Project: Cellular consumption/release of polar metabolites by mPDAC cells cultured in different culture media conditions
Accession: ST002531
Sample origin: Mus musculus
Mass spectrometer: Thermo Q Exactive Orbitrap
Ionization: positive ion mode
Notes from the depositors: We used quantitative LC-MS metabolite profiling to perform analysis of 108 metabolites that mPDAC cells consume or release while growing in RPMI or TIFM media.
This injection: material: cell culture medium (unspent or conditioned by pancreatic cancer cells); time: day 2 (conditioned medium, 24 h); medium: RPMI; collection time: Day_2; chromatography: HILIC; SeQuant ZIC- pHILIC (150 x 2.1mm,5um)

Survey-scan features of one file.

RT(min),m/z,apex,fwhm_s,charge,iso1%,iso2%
9.85,74.236,2.5e5,8,-,-,-
9.85,88.788,2.5e5,11,-,-,-
9.85,74.218,2.5e5,14,-,-,-
9.85,79.115,2.5e5,18,-,-,-
9.85,98.791,2.3e5,15,-,-,-
9.87,188.483,5.6e5,7,-,-,-
9.87,250.889,5.4e5,16,-,-,-
9.87,350.415,5.1e5,9,-,-,-
9.87,245.196,4.5e5,12,-,-,-
9.87,197.556,4.4e5,15,-,-,-
9.87,216.328,4.4e5,14,-,-,-
9.87,224.309,4.3e5,7,-,-,-
9.87,264.963,4.3e5,9,-,-,-
9.87,184.731,4.1e5,15,-,-,-
9.87,586.860,4.0e5,6,-,-,-
9.87,188.445,4.0e5,16,-,-,-
9.87,221.039,4.0e5,16,-,-,-
9.87,167.045,4.0e5,9,-,-,-
9.87,469.807,4.0e5,14,-,-,-
9.87,150.225,3.8e5,16,-,-,-
9.87,211.764,3.7e5,16,-,-,-
9.87,143.322,3.6e5,13,-,-,-
9.87,437.021,3.6e5,13,-,-,-
9.87,155.739,3.5e5,16,-,-,-
9.87,395.815,3.4e5,9,-,-,-
9.87,206.160,3.4e5,13,-,-,-
9.87,128.710,3.4e5,11,-,-,-
9.87,106.000,3.3e5,15,-,-,-
9.87,97.533,3.3e5,18,-,-,-
9.87,115.618,3.2e5,18,-,-,-
9.87,506.436,3.2e5,14,-,-,-
9.87,608.137,3.2e5,9,-,-,-
9.87,98.823,3.1e5,18,-,-,-
9.87,121.901,3.1e5,9,-,-,-
9.87,98.830,2.9e5,13,-,-,-
9.87,85.211,2.9e5,7,-,-,-
9.87,130.864,2.8e5,15,-,-,-
9.87,115.951,2.8e5,13,-,-,-
9.87,121.251,2.8e5,18,-,-,-
9.87,360.178,2.8e5,19,-,-,-
9.87,137.995,2.8e5,13,-,-,-
9.87,90.458,2.6e5,12,-,-,-
9.87,98.795,2.6e5,13,-,-,-
9.87,117.451,2.4e5,19,-,-,-
9.87,102.889,2.4e5,21,-,-,-
9.87,93.455,2.2e5,15,-,-,-
9.87,72.699,2.2e5,15,-,-,-
9.89,638.165,6.2e5,11,-,-,-
9.89,137.071,5.3e5,14,-,-,-
9.89,159.601,4.9e5,19,-,-,-
9.89,146.713,3.7e5,14,-,-,-
9.89,74.227,3.7e5,8,-,-,-
9.89,261.056,3.6e5,13,-,-,-
9.89,173.116,3.6e5,16,-,-,-
9.89,166.981,3.6e5,12,-,-,-
9.89,360.172,3.6e5,16,-,-,-
9.89,275.096,3.4e5,11,-,-,-
9.89,89.217,3.2e5,18,-,-,-
9.89,85.206,3.2e5,11,-,-,-
9.89,283.210,3.2e5,14,-,-,-
9.89,81.207,3.0e5,12,-,-,-
9.89,133.820,2.8e5,16,-,-,-
9.89,98.821,2.8e5,16,-,-,-
9.89,152.945,2.6e5,19,-,-,-
9.89,73.611,2.5e5,18,-,-,-
9.89,81.562,2.5e5,19,-,-,-
9.89,75.486,2.3e5,18,-,-,-
9.89,74.540,2.2e5,13,-,-,-
9.91,424.007,5.9e5,12,-,-,-
9.91,753.787,5.8e5,8,-,-,-
9.91,523.469,5.2e5,12,-,-,-
9.91,85.052,5.1e5,13,-,-,-
9.91,294.448,4.4e5,13,-,-,-
9.91,92.482,3.9e5,16,-,-,-
9.91,340.996,3.9e5,8,-,-,-
9.91,411.559,3.8e5,19,-,-,-
9.91,109.809,3.7e5,16,-,-,-
9.91,115.981,3.6e5,13,-,-,-
9.91,85.202,3.5e5,18,-,-,-
9.91,227.562,3.4e5,12,-,-,-
9.91,108.151,3.3e5,15,-,-,-
9.91,162.562,3.2e5,18,-,-,-
9.91,221.042,3.2e5,14,-,-,-
9.91,74.216,3.0e5,12,-,-,-
9.91,113.241,3.0e5,18,-,-,-
9.91,98.002,2.8e5,19,-,-,-
9.91,128.023,2.6e5,8,-,-,-
9.91,86.032,2.4e5,20,-,-,-
9.93,130.034,6.4e5,18,-,-,-
9.93,152.110,5.6e5,14,-,-,-
9.93,152.078,5.4e5,18,-,-,-
9.93,147.039,5.2e5,15,-,-,-
9.93,120.102,5.1e5,69,-,-,-
9.93,135.072,4.9e5,13,-,-,-
9.93,130.027,4.2e5,11,-,-,-
9.93,152.107,4.2e5,16,-,-,-
9.93,74.024,4.1e5,9,-,-,-
9.93,149.338,3.8e5,16,-,-,-
9.93,85.208,3.1e5,12,-,-,-
9.93,74.222,3.0e5,18,-,-,-
